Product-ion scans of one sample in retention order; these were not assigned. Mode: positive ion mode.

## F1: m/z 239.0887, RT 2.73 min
105.038: 88, 119.084: 83, 151.107: 100, 153.081: 77, 163.075: 77, 179.080: 103, 220.111: 83, 221.081: 88, 221.118: 88, 239.089: 1000

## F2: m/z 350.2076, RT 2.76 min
106.079: 220, 123.115: 358, 165.063: 201, 187.050: 208, 202.106: 1000, 219.073: 283, 284.178: 214, 324.221: 277, 348.157: 465, 350.205: 490

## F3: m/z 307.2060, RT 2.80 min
101.023: 305, 102.090: 656, 123.116: 443, 173.082: 260, 193.136: 313, 202.109: 1000, 230.140: 466, 291.198: 282, 302.156: 313, 307.209: 634

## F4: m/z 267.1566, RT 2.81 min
96.079: 96, 101.064: 115, 139.110: 253, 141.082: 111, 159.105: 103, 227.136: 100, 238.915: 107, 248.054: 103, 249.107: 123, 267.155: 1000

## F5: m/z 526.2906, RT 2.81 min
123.042: 384, 175.123: 384, 181.047: 384, 207.076: 454, 263.124: 384, 267.155: 1000, 269.085: 407, 283.150: 802, 503.190: 419, 526.286: 698

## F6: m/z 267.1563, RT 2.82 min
93.070: 146, 99.081: 146, 101.060: 182, 189.132: 157, 213.028: 167, 230.151: 177, 231.129: 202, 250.113: 162, 257.064: 151, 267.156: 1000

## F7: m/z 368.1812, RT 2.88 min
113.098: 135, 139.117: 135, 218.128: 458, 219.131: 170, 221.115: 131, 236.138: 1000, 237.141: 197, 247.171: 140, 304.144: 131, 361.088: 135

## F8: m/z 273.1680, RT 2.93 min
82.066: 331, 95.081: 256, 164.989: 314, 167.111: 248, 200.160: 264, 251.100: 240, 252.006: 264, 255.152: 264, 255.174: 306, 273.166: 1000

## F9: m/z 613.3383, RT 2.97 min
223.088: 159, 254.109: 164, 255.136: 168, 283.125: 164, 369.220: 264, 370.223: 218, 408.211: 191, 534.772: 255, 580.515: 168, 613.340: 1000

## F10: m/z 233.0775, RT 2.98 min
88.030: 252, 111.082: 226, 157.081: 174, 173.047: 226, 188.103: 191, 198.120: 200, 214.113: 261, 216.114: 252, 218.104: 261, 233.080: 1000

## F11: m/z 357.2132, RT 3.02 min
143.095: 398, 159.063: 525, 163.075: 322, 197.132: 365, 202.106: 915, 216.122: 805, 245.148: 373, 250.152: 1000, 279.136: 356, 357.215: 652

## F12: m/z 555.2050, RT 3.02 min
167.069: 245, 181.051: 1000, 181.086: 231, 231.133: 185, 247.081: 181, 283.115: 204, 285.131: 208, 343.108: 278, 405.195: 199, 535.288: 292

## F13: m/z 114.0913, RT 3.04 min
113.060: 169, 114.053: 89, 114.092: 1000, 114.149: 46

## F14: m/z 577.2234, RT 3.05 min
86.097: 151, 123.043: 276, 307.155: 172, 337.106: 168, 403.142: 151, 446.162: 185, 560.198: 194, 575.162: 185, 575.278: 203, 577.230: 1000

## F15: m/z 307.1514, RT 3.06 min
153.048: 158, 167.108: 110, 173.045: 127, 173.102: 117, 184.114: 107, 261.172: 107, 273.085: 110, 274.113: 107, 305.182: 110, 307.149: 1000

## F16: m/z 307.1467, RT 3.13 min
107.052: 97, 117.092: 90, 137.048: 240, 138.050: 97, 140.986: 115, 163.129: 122, 172.106: 118, 241.063: 93, 291.089: 112, 307.146: 1000

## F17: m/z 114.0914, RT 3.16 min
97.064: 90, 114.092: 1000

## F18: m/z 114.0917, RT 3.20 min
97.066: 49, 114.092: 1000

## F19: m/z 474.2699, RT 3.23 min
107.047: 252, 149.060: 425, 203.070: 266, 205.076: 259, 265.140: 295, 279.142: 374, 297.147: 381, 298.151: 338, 311.066: 302, 474.271: 1000

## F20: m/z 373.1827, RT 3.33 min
123.079: 62, 137.060: 65, 181.053: 81, 182.153: 64, 202.112: 61, 219.066: 77, 221.122: 65, 327.123: 61, 355.113: 59, 373.185: 1000

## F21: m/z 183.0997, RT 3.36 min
109.029: 213, 111.114: 200, 156.143: 260, 157.149: 227, 165.096: 233, 165.121: 180, 166.054: 200, 166.167: 187, 167.139: 227, 183.099: 1000

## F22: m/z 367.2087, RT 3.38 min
101.066: 114, 125.100: 114, 189.110: 108, 193.124: 117, 251.126: 387, 293.140: 150, 335.205: 111, 365.134: 252, 365.193: 147, 367.208: 1000

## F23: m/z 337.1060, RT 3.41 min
95.089: 188, 107.050: 218, 123.116: 218, 135.046: 212, 137.116: 194, 180.151: 194, 256.085: 206, 285.177: 188, 335.183: 424, 337.106: 1000

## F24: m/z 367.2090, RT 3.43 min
153.093: 275, 163.070: 238, 251.099: 244, 251.124: 425, 253.928: 225, 272.132: 231, 293.130: 250, 365.139: 275, 365.196: 644, 367.208: 1000

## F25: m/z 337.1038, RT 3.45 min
86.088: 225, 119.073: 219, 152.068: 237, 176.068: 296, 182.064: 225, 243.729: 195, 256.063: 219, 301.209: 183, 335.184: 468, 337.106: 1000

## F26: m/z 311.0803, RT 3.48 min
99.044: 247, 143.106: 215, 156.010: 209, 189.014: 203, 218.016: 196, 230.070: 190, 236.193: 196, 241.122: 240, 293.189: 279, 311.082: 1000

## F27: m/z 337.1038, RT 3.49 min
109.070: 194, 188.100: 157, 193.088: 152, 215.071: 157, 229.119: 147, 277.173: 147, 285.126: 157, 301.185: 288, 303.196: 251, 337.105: 1000

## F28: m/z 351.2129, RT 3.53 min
115.036: 740, 169.099: 761, 188.149: 783, 204.133: 652, 207.083: 848, 224.112: 740, 229.131: 761, 235.096: 652, 318.152: 783, 349.202: 1000

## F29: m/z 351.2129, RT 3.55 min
109.066: 286, 166.088: 447, 203.036: 312, 218.169: 286, 259.173: 277, 283.112: 277, 315.178: 286, 349.095: 339, 349.199: 554, 351.216: 1000

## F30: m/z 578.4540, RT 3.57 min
228.158: 99, 267.158: 84, 309.169: 80, 321.160: 82, 392.319: 97, 448.341: 282, 450.339: 109, 560.438: 80, 561.441: 135, 578.452: 1000

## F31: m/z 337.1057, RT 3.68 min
109.116: 225, 151.043: 172, 176.072: 260, 182.005: 166, 186.109: 166, 205.090: 154, 222.075: 177, 317.116: 231, 321.257: 172, 337.106: 1000

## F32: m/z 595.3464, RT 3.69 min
180.100: 278, 184.076: 347, 285.159: 306, 293.181: 410, 345.181: 833, 346.180: 417, 367.206: 312, 470.264: 750, 496.273: 458, 595.349: 1000

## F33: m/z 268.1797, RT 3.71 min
99.042: 349, 111.076: 217, 151.117: 333, 165.035: 186, 175.113: 202, 183.099: 295, 196.104: 217, 209.114: 287, 260.097: 240, 268.181: 1000

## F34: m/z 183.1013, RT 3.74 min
109.064: 221, 119.086: 214, 125.059: 176, 127.072: 191, 147.122: 305, 153.049: 176, 155.064: 412, 159.980: 420, 173.084: 374, 183.099: 1000

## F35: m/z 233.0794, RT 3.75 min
84.080: 196, 123.039: 250, 162.072: 203, 173.099: 189, 175.089: 209, 176.118: 230, 205.135: 284, 214.177: 196, 225.085: 263, 233.078: 1000

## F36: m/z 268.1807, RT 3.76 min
121.104: 88, 122.095: 164, 147.024: 112, 173.097: 121, 207.134: 106, 214.102: 97, 218.059: 109, 225.118: 91, 251.110: 124, 268.180: 1000

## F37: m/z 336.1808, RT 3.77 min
147.118: 588, 175.041: 725, 222.070: 647, 249.071: 1000, 260.100: 627, 260.173: 588, 273.207: 686, 274.212: 686, 285.119: 784, 318.122: 667

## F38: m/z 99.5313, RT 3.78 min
99.004: 1000, 99.080: 961

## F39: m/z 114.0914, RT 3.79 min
95.081: 105, 114.092: 1000

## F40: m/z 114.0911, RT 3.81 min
110.084: 184, 114.091: 1000

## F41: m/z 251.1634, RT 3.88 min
109.086: 161, 123.118: 221, 193.120: 121, 224.141: 94, 235.134: 161, 251.161: 1000

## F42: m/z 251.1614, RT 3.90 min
93.074: 223, 101.060: 181, 109.066: 175, 110.977: 175, 169.119: 145, 175.136: 235, 191.138: 151, 202.114: 139, 219.096: 199, 251.161: 1000

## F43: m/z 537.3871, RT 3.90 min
223.141: 331, 283.011: 323, 335.178: 323, 469.691: 347, 483.352: 419, 501.361: 403, 519.257: 379, 520.323: 363, 535.295: 419, 537.390: 1000

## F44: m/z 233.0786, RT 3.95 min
101.062: 213, 107.089: 172, 133.059: 221, 151.044: 164, 187.059: 221, 204.105: 287, 215.130: 180, 217.077: 279, 227.065: 221, 233.079: 1000

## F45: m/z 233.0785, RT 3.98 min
106.036: 246, 107.054: 228, 149.038: 281, 155.071: 281, 175.076: 228, 205.092: 281, 215.082: 228, 217.119: 254, 226.108: 228, 233.082: 1000

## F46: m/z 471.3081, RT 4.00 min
123.119: 100, 162.078: 102, 202.106: 126, 211.137: 145, 261.131: 96, 324.211: 141, 325.219: 117, 371.220: 495, 373.275: 98, 471.306: 1000

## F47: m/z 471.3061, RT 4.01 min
170.122: 151, 202.108: 159, 261.108: 151, 285.181: 87, 324.214: 184, 331.193: 101, 356.261: 93, 371.218: 408, 372.224: 188, 471.306: 1000

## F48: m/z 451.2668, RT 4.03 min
118.089: 196, 144.134: 181, 179.107: 221, 227.119: 181, 245.138: 211, 250.148: 177, 335.191: 255, 449.214: 284, 449.249: 377, 451.265: 1000

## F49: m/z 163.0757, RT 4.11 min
105.033: 715, 125.015: 108, 126.099: 228, 132.052: 120, 163.072: 1000

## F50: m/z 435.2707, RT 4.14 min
107.087: 145, 137.060: 167, 146.114: 207, 257.084: 163, 262.190: 145, 318.170: 154, 387.868: 150, 401.213: 207, 433.264: 172, 435.269: 1000

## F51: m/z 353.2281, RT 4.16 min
97.092: 199, 107.089: 167, 113.103: 183, 114.092: 173, 157.122: 188, 293.210: 204, 309.204: 183, 319.187: 173, 337.189: 215, 353.232: 1000

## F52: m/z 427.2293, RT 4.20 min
121.107: 204, 139.056: 152, 141.092: 156, 181.078: 156, 183.141: 175, 291.184: 161, 300.149: 171, 391.214: 208, 425.227: 251, 427.226: 1000

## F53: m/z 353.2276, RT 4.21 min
108.043: 197, 135.083: 260, 175.113: 197, 182.051: 239, 217.147: 204, 233.152: 218, 293.172: 232, 305.134: 190, 312.093: 218, 353.225: 1000

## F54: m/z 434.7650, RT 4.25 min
97.066: 434, 145.047: 398, 154.131: 398, 209.077: 410, 216.123: 530, 238.089: 458, 337.209: 422, 432.274: 494, 433.250: 1000, 434.759: 542

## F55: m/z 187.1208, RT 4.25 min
106.904: 165, 123.116: 198, 127.036: 248, 162.966: 174, 187.121: 1000

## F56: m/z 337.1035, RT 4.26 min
141.088: 1000, 159.114: 849, 165.099: 970, 179.072: 849, 191.142: 940, 206.115: 940, 221.067: 970, 289.213: 879, 299.125: 1000, 321.164: 818

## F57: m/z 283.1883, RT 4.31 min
107.052: 372, 125.059: 161, 164.081: 161, 174.081: 189, 177.097: 200, 219.141: 1000, 220.138: 172, 220.173: 172, 253.085: 167, 275.018: 178

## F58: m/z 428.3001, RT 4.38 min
133.063: 161, 137.100: 126, 155.106: 140, 205.049: 197, 249.182: 189, 355.284: 186, 393.220: 130, 397.274: 126, 411.281: 137, 428.297: 1000

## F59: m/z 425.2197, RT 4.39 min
155.114: 320, 186.098: 367, 339.185: 555, 355.264: 984, 356.264: 437, 373.274: 1000, 389.274: 391, 391.281: 422, 392.312: 328, 423.240: 477

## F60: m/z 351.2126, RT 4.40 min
141.057: 234, 159.117: 226, 161.136: 197, 175.113: 190, 199.153: 255, 286.159: 234, 291.113: 204, 317.236: 212, 322.228: 226, 351.212: 1000

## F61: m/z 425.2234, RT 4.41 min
133.100: 147, 337.254: 152, 339.190: 272, 355.261: 637, 373.276: 312, 374.277: 138, 391.287: 264, 392.286: 198, 423.230: 143, 425.226: 1000

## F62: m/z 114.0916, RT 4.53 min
97.060: 58, 114.092: 1000

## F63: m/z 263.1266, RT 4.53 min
101.060: 134, 177.010: 104, 192.059: 116, 194.104: 177, 220.138: 201, 232.131: 152, 233.060: 213, 244.956: 134, 261.000: 140, 263.124: 1000

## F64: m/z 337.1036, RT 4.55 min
93.068: 246, 101.058: 269, 111.074: 261, 176.069: 331, 226.106: 238, 282.868: 308, 320.216: 285, 321.236: 231, 335.187: 446, 337.104: 1000

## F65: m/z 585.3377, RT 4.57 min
123.117: 133, 202.111: 278, 216.124: 328, 228.126: 119, 324.177: 171, 324.218: 238, 325.224: 107, 371.219: 461, 372.222: 235, 585.343: 1000

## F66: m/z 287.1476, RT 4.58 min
95.965: 164, 113.060: 1000, 114.064: 148, 159.023: 138, 159.118: 169, 175.158: 169, 216.191: 159, 228.230: 159, 231.126: 164, 239.064: 175

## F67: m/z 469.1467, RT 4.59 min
145.096: 125, 161.131: 114, 207.139: 125, 221.159: 151, 235.130: 154, 259.167: 114, 295.181: 118, 370.305: 121, 467.232: 129, 469.146: 1000

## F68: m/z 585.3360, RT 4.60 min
115.042: 63, 202.112: 72, 216.125: 463, 242.143: 63, 324.218: 97, 371.220: 245, 372.224: 78, 398.240: 61, 514.400: 57, 585.342: 1000

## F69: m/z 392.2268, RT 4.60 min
102.064: 53, 113.061: 1000, 114.063: 156, 173.137: 56, 201.148: 58, 249.195: 53, 289.160: 61, 375.199: 61, 390.273: 64, 392.229: 255

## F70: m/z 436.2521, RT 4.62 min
113.060: 1000, 436.253: 298

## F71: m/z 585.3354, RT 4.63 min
142.946: 238, 159.072: 368, 176.092: 335, 181.057: 222, 195.137: 200, 216.123: 487, 565.374: 205, 583.275: 265, 583.301: 313, 585.335: 1000

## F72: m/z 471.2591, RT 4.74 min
125.099: 345, 135.115: 398, 212.122: 389, 227.127: 1000, 245.064: 363, 245.137: 372, 453.247: 903, 455.258: 425, 455.343: 451, 469.182: 549

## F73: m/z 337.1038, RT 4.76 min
135.076: 130, 151.112: 120, 154.979: 145, 157.126: 160, 159.112: 245, 245.227: 135, 295.146: 135, 302.198: 165, 335.224: 135, 337.102: 1000

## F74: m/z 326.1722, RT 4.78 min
101.093: 348, 110.085: 259, 123.081: 268, 137.097: 259, 160.111: 259, 228.135: 634, 265.166: 312, 289.192: 259, 310.152: 268, 326.169: 1000

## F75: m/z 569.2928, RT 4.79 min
97.062: 266, 218.109: 230, 245.134: 252, 269.131: 259, 371.217: 309, 483.244: 273, 495.274: 252, 548.363: 237, 566.389: 252, 569.294: 1000

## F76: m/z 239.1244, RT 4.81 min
159.080: 261, 163.076: 243, 223.028: 234, 239.126: 1000

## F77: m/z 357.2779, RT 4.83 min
135.118: 148, 161.132: 169, 173.132: 118, 181.123: 166, 189.159: 102, 202.166: 141, 221.157: 127, 247.166: 162, 261.183: 111, 357.278: 1000

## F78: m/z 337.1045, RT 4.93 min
122.106: 198, 150.097: 229, 171.093: 229, 239.207: 244, 273.167: 214, 293.188: 282, 325.186: 290, 335.182: 229, 335.211: 252, 337.108: 1000

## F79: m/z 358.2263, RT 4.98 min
95.087: 131, 135.120: 148, 163.075: 166, 181.119: 120, 216.182: 124, 307.123: 124, 309.701: 120, 326.176: 127, 342.197: 163, 358.229: 1000

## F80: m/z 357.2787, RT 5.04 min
105.071: 129, 185.129: 198, 194.124: 125, 205.124: 125, 221.154: 125, 223.103: 122, 235.173: 133, 257.225: 182, 268.263: 186, 357.279: 1000

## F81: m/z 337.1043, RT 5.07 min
123.012: 178, 187.150: 172, 193.084: 196, 257.175: 190, 273.223: 178, 299.241: 209, 318.076: 178, 318.200: 172, 335.209: 166, 337.101: 1000

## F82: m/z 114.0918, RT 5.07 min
96.087: 218, 114.090: 1000

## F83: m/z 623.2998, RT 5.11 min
201.046: 158, 335.190: 219, 345.184: 145, 435.199: 211, 437.205: 171, 439.216: 145, 528.271: 145, 579.322: 149, 621.376: 294, 623.302: 1000

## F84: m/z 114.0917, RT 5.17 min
96.081: 116, 106.214: 107, 109.407: 98, 114.092: 1000

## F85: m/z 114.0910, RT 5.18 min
96.081: 117, 114.091: 1000

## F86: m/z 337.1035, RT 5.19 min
175.078: 213, 197.016: 213, 235.134: 213, 269.938: 213, 307.188: 284, 323.210: 206, 326.138: 227, 335.176: 270, 335.221: 319, 337.104: 1000

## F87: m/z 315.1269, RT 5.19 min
109.099: 318, 111.119: 273, 137.155: 309, 149.060: 1000, 257.146: 354, 277.213: 282, 296.230: 300, 297.142: 400, 297.170: 291, 297.204: 291

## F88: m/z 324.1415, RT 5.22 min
129.050: 150, 144.047: 160, 155.007: 146, 155.031: 178, 221.122: 164, 221.152: 155, 277.142: 446, 289.201: 146, 307.188: 146, 324.142: 1000

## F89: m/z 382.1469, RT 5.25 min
114.089: 289, 222.107: 273, 288.164: 289, 293.120: 289, 293.212: 273, 316.183: 306, 335.151: 463, 364.262: 264, 372.199: 264, 382.143: 1000

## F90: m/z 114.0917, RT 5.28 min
97.101: 157, 114.092: 1000

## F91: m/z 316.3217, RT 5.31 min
81.073: 118, 106.028: 114, 123.119: 118, 149.061: 343, 150.064: 122, 217.029: 122, 235.084: 122, 262.215: 127, 296.139: 127, 316.323: 1000

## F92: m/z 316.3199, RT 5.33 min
86.031: 160, 88.075: 165, 143.048: 165, 150.062: 181, 153.127: 149, 167.142: 138, 243.068: 170, 264.079: 138, 281.246: 138, 316.322: 1000

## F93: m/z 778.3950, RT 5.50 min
142.088: 183, 220.040: 325, 294.072: 213, 313.273: 1000, 314.275: 225, 316.326: 183, 514.295: 188, 532.303: 808, 562.309: 196, 778.401: 962

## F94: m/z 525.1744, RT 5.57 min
126.021: 124, 177.124: 120, 216.167: 147, 226.177: 143, 251.131: 183, 296.139: 151, 349.287: 151, 385.274: 203, 505.305: 124, 525.174: 1000

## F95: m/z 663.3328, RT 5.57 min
241.152: 183, 249.111: 267, 251.120: 188, 332.318: 426, 333.321: 213, 351.173: 183, 475.232: 312, 590.393: 193, 661.373: 228, 663.336: 1000

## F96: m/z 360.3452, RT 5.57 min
88.955: 148, 107.085: 130, 163.072: 261, 241.189: 130, 298.309: 135, 299.307: 170, 302.066: 161, 340.210: 170, 354.210: 161, 360.347: 1000

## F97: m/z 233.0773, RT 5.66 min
95.086: 172, 137.062: 238, 173.089: 180, 178.899: 188, 201.122: 148, 215.018: 262, 215.123: 188, 216.026: 213, 219.128: 188, 233.077: 1000

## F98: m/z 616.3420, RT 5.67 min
188.092: 415, 227.130: 388, 309.208: 259, 313.271: 1000, 314.278: 367, 415.234: 265, 532.294: 483, 596.351: 286, 597.318: 333, 616.345: 884

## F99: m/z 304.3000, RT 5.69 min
91.053: 1000, 107.070: 492, 211.204: 639, 213.101: 476, 229.007: 410, 245.052: 443, 245.077: 459, 259.112: 361, 286.179: 410, 288.191: 426

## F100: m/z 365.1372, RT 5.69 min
97.064: 246, 99.080: 290, 133.104: 263, 175.134: 219, 179.080: 219, 194.063: 272, 310.258: 246, 329.233: 237, 331.136: 237, 365.135: 1000

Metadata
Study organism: Homo sapiens
Acquired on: maXis
Time: Week 11
Material: shirt swab
Method: reverse phase C18, positive ESI, Maxis Impact II
Title: Lululemon clothes study
